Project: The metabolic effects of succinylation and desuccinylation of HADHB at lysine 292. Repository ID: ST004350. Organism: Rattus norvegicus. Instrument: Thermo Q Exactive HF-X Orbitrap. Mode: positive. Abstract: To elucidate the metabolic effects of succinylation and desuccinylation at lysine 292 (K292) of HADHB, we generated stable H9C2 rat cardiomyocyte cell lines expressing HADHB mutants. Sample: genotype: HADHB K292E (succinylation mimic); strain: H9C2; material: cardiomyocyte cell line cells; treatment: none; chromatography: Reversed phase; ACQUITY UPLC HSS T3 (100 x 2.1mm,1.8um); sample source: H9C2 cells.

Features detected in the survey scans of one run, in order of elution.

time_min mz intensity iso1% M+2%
2.23 474.1721 1.0e6 - -
2.24 254.0925 6.7e6 - -
2.24 111.0445 4.0e6 - -
2.24 169.1336 2.5e6 - -
2.24 269.5854 2.2e6 - -
2.24 610.1866 1.3e6 - -
2.25 137.1126 8.8e6 - -
2.25 149.0786 8.5e6 - -
2.25 149.1124 7.8e6 - -
2.25 121.0841 6.5e6 - -
2.25 419.2481 6.3e6 - -
2.25 295.1654 4.0e6 - -
2.25 134.0907 3.3e6 - -
2.25 190.0840 2.6e6 - -
2.25 208.1161 2.6e6 - -
2.25 313.5310 2.5e6 - -
2.25 248.0842 2.2e6 - -
2.25 536.1649 2.0e6 - -
2.25 279.6856 1.7e6 - -
2.25 95.0800 1.5e6 - -
2.25 121.0285 1.2e6 - -
2.25 226.1230 1.2e6 - -
2.25 153.0111 1.1e6 - -
2.25 142.0863 9.3e5 - -
2.26 147.0990 9.0e6 - -
2.26 173.0790 7.8e6 - -
2.26 414.2197 7.8e6 32 -
2.26 123.0972 7.2e6 - -
2.26 174.0851 6.9e6 - -
2.26 133.0841 3.9e6 - -
2.26 164.1007 2.6e6 - -
2.26 231.1042 2.1e6 - -
2.26 120.0765 1.7e6 - -
2.26 99.5317 1.6e6 - -
2.26 313.2355 1.6e6 - -
2.26 275.1103 1.5e6 - -
2.26 85.0848 1.5e6 - -
2.26 348.0709 1.4e6 - -
2.26 102.6139 1.4e6 - -
2.26 221.0924 1.2e6 - -
2.26 100.0399 1.2e6 - -
2.26 121.1014 1.1e6 - -
2.27 143.0732 6.6e6 - -
2.27 210.1472 4.8e6 - -
2.27 160.0757 3.6e6 - -
2.27 135.1005 2.2e6 - -
2.27 164.0425 2.2e6 - -
2.27 265.0849 1.8e6 - -
2.27 102.1115 1.7e6 - -
2.27 102.1198 1.7e6 - -
2.27 189.0846 1.6e6 - -
2.27 162.1104 1.3e6 - -
2.27 113.0965 1.0e6 - -
2.29 102.6173 8.2e6 - -
2.29 130.0650 7.5e6 - -
2.29 117.0575 6.3e6 - -
2.29 249.0606 5.7e6 - -
2.29 409.1855 4.7e6 - -
2.29 142.0652 4.3e6 - -
2.29 115.0545 4.2e6 - -
2.29 85.5910 4.1e6 - -
2.29 404.2022 2.2e6 - -
2.29 243.0529 1.3e6 - -
2.29 140.1435 1.0e6 - -
2.30 89.5074 7.7e6 - -
2.30 97.9919 2.3e6 - -
2.30 102.0594 1.1e6 - -
2.30 201.0887 9.4e5 - -
2.31 204.2271 3.2e6 - -
2.31 136.1120 1.7e6 - -
2.31 401.2503 1.4e6 - -
2.31 187.0949 1.3e6 - -
2.31 394.1641 1.2e6 - -
2.32 416.5249 3.3e6 53 -
2.32 302.1439 1.4e6 - -
2.32 132.0658 9.5e5 - -
2.34 357.6919 3.3e6 - -
2.34 410.1058 2.3e6 - -
2.34 134.0449 1.2e6 - -
2.34 171.1378 9.9e5 - -
2.35 234.0799 1.9e6 - -
2.35 217.0475 1.3e6 - -
2.35 529.0267 1.3e6 - -
2.35 152.9948 1.0e6 - -
2.35 152.0165 1.0e6 - -
2.35 269.0950 9.3e5 - -
2.35 153.0345 8.4e5 - -
2.35 350.9872 7.7e5 - -
2.36 222.0288 2.0e6 - -
2.36 922.4227 1.7e6 - -
2.36 196.1691 1.5e6 - -
2.36 263.1419 1.5e6 - -
2.36 253.9505 1.2e6 - -
2.36 262.1192 9.6e5 - -
2.37 91.0549 7.0e6 - -
2.37 256.1760 6.0e6 - -
2.37 141.0104 5.6e6 - -
2.37 273.1687 4.6e6 - -
2.37 244.0121 4.3e6 - -
2.37 233.0587 3.6e6 - -
2.37 277.1047 3.3e6 - -
2.37 112.0762 3.0e6 - -
2.37 272.1778 3.0e6 - -
2.37 137.0153 2.6e6 - -
2.37 103.0550 1.1e6 - -
2.37 169.9776 1.1e6 - -
2.37 155.0395 9.6e5 - -
2.37 182.0812 9.1e5 - -
2.37 139.0124 7.7e5 - -
2.39 320.1672 3.6e6 - -
2.39 241.0740 2.1e6 - -
2.39 519.1421 1.7e6 - -
2.39 281.1136 1.5e6 - -
2.39 106.0503 1.2e6 - -
2.39 95.0608 8.8e5 - -
2.39 96.0436 8.3e5 - -
2.39 186.0763 8.1e5 - -
2.39 330.0086 7.0e5 - -
2.40 519.1380 1.5e6 - -
2.40 135.0807 8.4e5 - -
2.40 238.0275 6.9e5 - -
2.41 494.7140 4.3e6 45 -
2.41 465.7071 2.5e6 - -
2.41 413.1405 1.1e6 - -
2.41 76.0649 8.1e5 - -
2.41 328.0115 7.3e5 - -
2.42 261.1441 6.4e6 14 -
2.42 94.1039 3.0e6 - -
2.42 347.1352 1.3e6 - -
2.42 391.2846 6.9e5 - -
2.44 381.5265 3.0e6 61 -
2.44 284.6491 2.7e6 - -
2.44 730.1688 2.1e6 40 -
2.44 136.0758 1.8e6 - -
2.44 350.2125 1.4e6 - -
2.44 435.2468 1.4e6 - -
2.44 229.0640 8.1e5 - -
2.45 901.3933 4.0e6 45 -
2.45 174.0216 2.6e6 - -
2.45 244.6575 2.4e6 - -
2.45 204.9951 1.6e6 - -
2.45 197.1280 1.5e6 - -
2.45 365.5879 1.5e6 - -
2.45 490.7614 8.4e5 - -
2.45 348.9906 8.2e5 - -
2.45 162.0760 7.7e5 - -
2.45 821.6743 6.6e5 - -
2.45 116.1075 6.6e5 - -
2.46 451.1979 1.9e6 45 -
2.46 191.0083 1.4e6 - -
2.46 923.3707 1.1e6 - -
2.46 85.0290 1.1e6 - -
2.46 244.1548 1.0e6 - -
2.46 407.7173 9.6e5 - -
2.46 257.0371 9.0e5 - -
2.46 116.0531 8.5e5 - -
2.46 478.1560 8.3e5 - -
2.46 226.1081 7.2e5 - -
2.46 236.9570 7.1e5 - -
2.46 344.5817 6.8e5 - -
2.47 509.1741 9.7e5 - -
2.47 150.0583 8.3e5 - -
2.47 275.1604 7.5e5 - -
2.49 221.5767 5.7e6 22 -
2.49 295.0945 4.6e6 17 -
2.49 442.1467 4.2e6 25 -
2.49 241.1725 2.2e6 - -
2.49 327.1481 2.1e6 - -
2.49 85.5909 2.1e6 - -
2.49 322.1745 1.1e6 - -
2.49 508.2073 1.0e6 - -
2.49 593.2658 8.4e5 - -
2.49 256.2639 8.3e5 - -
2.49 181.9928 7.5e5 - -
2.50 255.0901 5.5e6 30 -
2.50 248.0952 1.9e6 - -
2.50 336.6992 1.4e6 - -
2.50 788.1718 1.4e6 - -
2.50 288.1656 1.1e6 - -
2.50 313.1049 9.3e5 - -
2.51 231.1210 2.0e6 - -
2.51 217.1554 1.2e6 - -
2.51 762.3497 7.9e5 - -
2.51 568.9559 7.5e5 - -
2.51 83.0500 7.4e5 - -
2.51 96.0449 6.9e5 - -
2.51 144.1020 6.8e5 - -
2.52 245.1865 5.9e6 - -
2.52 572.0134 2.6e6 - -
2.52 571.7630 2.4e6 95 -
2.52 307.6979 1.2e6 - -
2.52 192.0686 9.2e5 - -
2.52 135.1020 8.2e5 - -
2.52 495.5542 7.5e5 - -
2.54 365.2103 3.3e6 38 -
2.54 143.1071 2.7e6 - -
2.54 558.3126 1.4e6 - -
2.54 394.5886 1.4e6 - -
2.55 237.1232 1.6e6 - -
2.55 960.8453 1.4e6 - -
2.55 124.0395 1.2e6 - -
2.55 960.9729 1.2e6 - -
2.55 210.0095 8.1e5 - -
2.55 347.0046 7.0e5 - -
2.56 143.0339 2.1e6 - -
2.56 295.1295 1.9e6 - -
2.56 329.1491 1.2e6 - -
2.56 151.0969 1.0e6 - -
2.56 240.1387 9.0e5 - -
2.56 245.6550 8.6e5 - -
2.56 85.0654 8.4e5 - -
2.56 612.1817 7.1e5 - -
2.57 348.0700 1.3e6 - -
2.57 346.6022 1.2e6 - -
2.57 295.1651 1.1e6 - -
2.57 319.1360 1.1e6 - -
2.57 83.0862 1.0e6 - -
2.57 558.5171 9.1e5 - -
2.57 101.0967 9.1e5 - -
2.57 407.2287 8.9e5 - -
2.57 215.1263 7.4e5 - -
2.57 439.1022 6.7e5 - -
2.59 201.1100 1.5e6 - -
2.59 604.5246 1.4e6 - -
2.59 372.2186 1.1e6 - -
2.59 621.4456 1.0e6 - -
2.59 346.8034 9.2e5 - -
2.59 474.2105 9.0e5 - -
2.59 786.1563 8.7e5 - -
2.59 368.4558 8.0e5 - -
2.60 373.9646 1.7e6 - -
2.60 368.0954 9.5e5 - -
2.60 115.0870 9.0e5 - -
2.60 153.9931 7.5e5 - -
2.61 216.0610 1.0e6 - -
2.61 327.0787 7.5e5 - -
2.62 267.0430 1.8e6 - -
2.62 519.1398 1.4e6 - -
2.62 374.2151 1.1e6 - -
2.62 204.0688 8.6e5 - -
2.62 174.9540 8.4e5 - -
2.62 215.0894 7.5e5 - -
2.62 187.0647 6.8e5 - -
2.64 283.1751 8.3e6 16 -
2.64 120.0811 8.3e6 9 -
2.64 265.1550 3.1e6 - -
2.64 321.1311 2.3e6 - -
2.64 669.6983 1.9e6 - -
2.64 669.0947 1.5e6 - -
2.64 81.0535 9.8e5 - -
2.64 330.0088 7.0e5 - -
2.65 669.4935 2.1e6 - -
2.65 669.2981 1.7e6 - -
2.65 213.9827 1.7e6 - -
2.65 549.5106 1.1e6 - -
2.65 784.1484 8.3e5 - -
2.65 388.2045 8.0e5 - -
2.65 83.0667 6.8e5 - -
2.66 259.1108 2.2e6 - -
2.66 436.1450 1.4e6 - -
2.66 213.1434 1.3e6 - -
2.66 423.2142 1.3e6 - -
2.66 277.1223 9.4e5 - -
2.66 335.2789 9.3e5 - -
2.66 136.0570 8.5e5 - -
2.66 319.2109 7.7e5 - -
2.67 400.1236 8.0e5 - -
2.67 364.2169 7.7e5 - -
2.67 549.9665 6.8e5 - -
2.69 181.0840 4.3e6 - -
2.69 290.1507 3.6e6 25 -
2.69 320.0796 1.1e6 - -
2.69 346.1975 1.1e6 - -
2.69 119.0357 9.5e5 - -
2.69 396.8828 8.8e5 100 -
2.69 222.0553 7.8e5 - -
2.69 391.2851 6.6e5 - -
2.70 153.1390 1.7e6 - -
2.70 711.9305 1.3e6 - -
2.70 288.1239 1.2e6 - -
2.70 363.9655 1.1e6 - -
2.70 130.1226 1.1e6 - -
2.70 132.5314 1.0e6 - -
2.70 291.1006 9.9e5 - -
2.71 297.0841 8.7e6 - -
2.71 141.0913 4.4e6 - -
2.71 623.1907 2.8e6 - -
2.71 318.2023 1.6e6 - -
2.71 302.2077 1.2e6 - -
2.71 261.1276 1.1e6 - -
2.71 245.0999 1.0e6 - -
2.71 461.2366 9.6e5 - -
2.71 520.1403 8.2e5 - -
2.71 75.0577 7.4e5 - -
2.71 403.3609 7.3e5 - -
2.71 476.2469 6.8e5 - -
2.72 623.3152 3.1e6 48 -
2.72 301.1195 2.1e6 - -
2.72 279.1387 1.9e6 - -
2.72 149.0747 1.7e6 - -
2.72 460.9876 1.2e6 - -
2.72 279.1865 1.1e6 - -
2.72 251.0473 9.3e5 - -
2.72 219.1162 9.0e5 - -
2.72 288.1924 8.9e5 - -
2.72 400.5191 8.4e5 - -
2.72 684.1980 6.6e5 - -
2.74 623.4408 3.4e6 - -
2.74 712.3593 2.6e6 - -
2.74 712.0737 2.0e6 - -
2.75 623.5679 3.3e6 - -
2.75 667.0936 2.7e6 42 -
2.75 221.1227 2.4e6 - -
2.75 623.6908 1.9e6 - -
2.75 712.2166 1.7e6 - -
2.75 341.4057 1.3e6 - -
2.75 390.8952 1.2e6 68 -
2.75 774.3292 1.1e6 - -
2.75 148.1061 9.9e5 - -
2.75 190.1074 7.5e5 - -
2.76 666.8413 2.7e6 104 -
2.76 227.1443 2.2e6 - -
2.76 341.6072 1.8e6 - -
2.76 321.3930 1.3e6 - -
2.76 401.4891 1.3e6 - -
2.76 401.7394 8.6e5 - -
2.76 215.9813 7.0e5 - -
2.76 97.0401 6.8e5 - -
2.77 694.9303 3.7e6 - -
2.77 773.3363 2.9e6 - -
2.77 712.3681 2.3e6 - -
2.77 641.7037 2.3e6 - -
2.77 127.0870 2.1e6 - -
2.77 641.8261 1.5e6 - -
2.77 641.4511 1.4e6 - -
2.77 311.5157 1.4e6 79 -
2.77 321.5934 1.3e6 - -
2.77 82.5377 1.3e6 - -
2.77 426.5052 1.2e6 - -
2.77 829.0938 1.2e6 - -
2.77 641.5736 1.1e6 - -
2.77 266.1388 7.9e5 - -
2.77 220.1004 7.6e5 - -
2.77 253.1651 6.7e5 - -
2.77 204.1369 6.7e5 - -
2.79 695.0761 2.7e6 - -
2.79 694.7821 2.6e6 - -
2.79 699.5014 2.3e6 - -
2.79 703.6439 1.6e6 - -
2.79 458.2981 1.6e6 - -
2.79 707.6457 1.6e6 - -
2.79 550.3940 1.4e6 - -
2.79 699.7894 1.3e6 - -
2.79 158.0969 1.2e6 - -
2.79 327.1767 1.1e6 - -
2.79 127.1232 6.8e5 - -
2.80 129.1024 8.7e6 - -
2.80 156.1018 2.2e6 - -
2.80 615.6905 2.2e6 - -
2.80 615.8155 1.8e6 - -
2.80 78.9117 1.5e6 - -
2.80 617.6977 1.4e6 - -
2.80 699.3589 1.4e6 - -
2.80 707.7875 1.3e6 - -
2.80 613.9397 1.3e6 - -
2.80 155.3257 1.3e6 - -
2.80 111.5191 1.1e6 - -
2.80 78.8989 9.7e5 - -
2.80 78.9278 9.4e5 - -
2.80 174.1128 8.9e5 - -
2.80 155.2945 8.8e5 - -
2.80 484.9768 8.8e5 - -
2.80 265.1768 8.4e5 - -
2.80 151.0756 7.5e5 - -
2.81 710.6461 9.4e6 - -
2.81 827.7533 6.0e6 - -
2.81 619.1924 5.4e6 - -
2.81 828.7594 5.1e6 - -
2.81 552.8428 4.9e6 - -
2.81 619.3162 4.9e6 37 -
2.81 619.4436 3.8e6 - -
2.81 619.0702 2.7e6 101 -
2.81 612.1893 2.6e6 - -
2.81 78.8801 2.2e6 - -
2.81 614.3132 2.1e6 - -
2.81 612.3124 2.1e6 - -
2.81 78.8959 2.1e6 - -
2.81 78.8640 1.9e6 - -
2.81 703.7919 1.8e6 - -
2.81 614.1866 1.7e6 - -
2.81 617.5654 1.7e6 - -
2.81 908.9193 1.7e6 - -
2.81 617.4424 1.6e6 - -
2.81 701.6411 1.5e6 - -
2.81 155.3571 1.3e6 - -
2.81 909.0803 1.2e6 - -
2.81 78.8829 1.2e6 - -
2.81 155.3883 1.0e6 - -
2.81 155.3331 9.2e5 - -
2.81 78.8669 8.1e5 - -
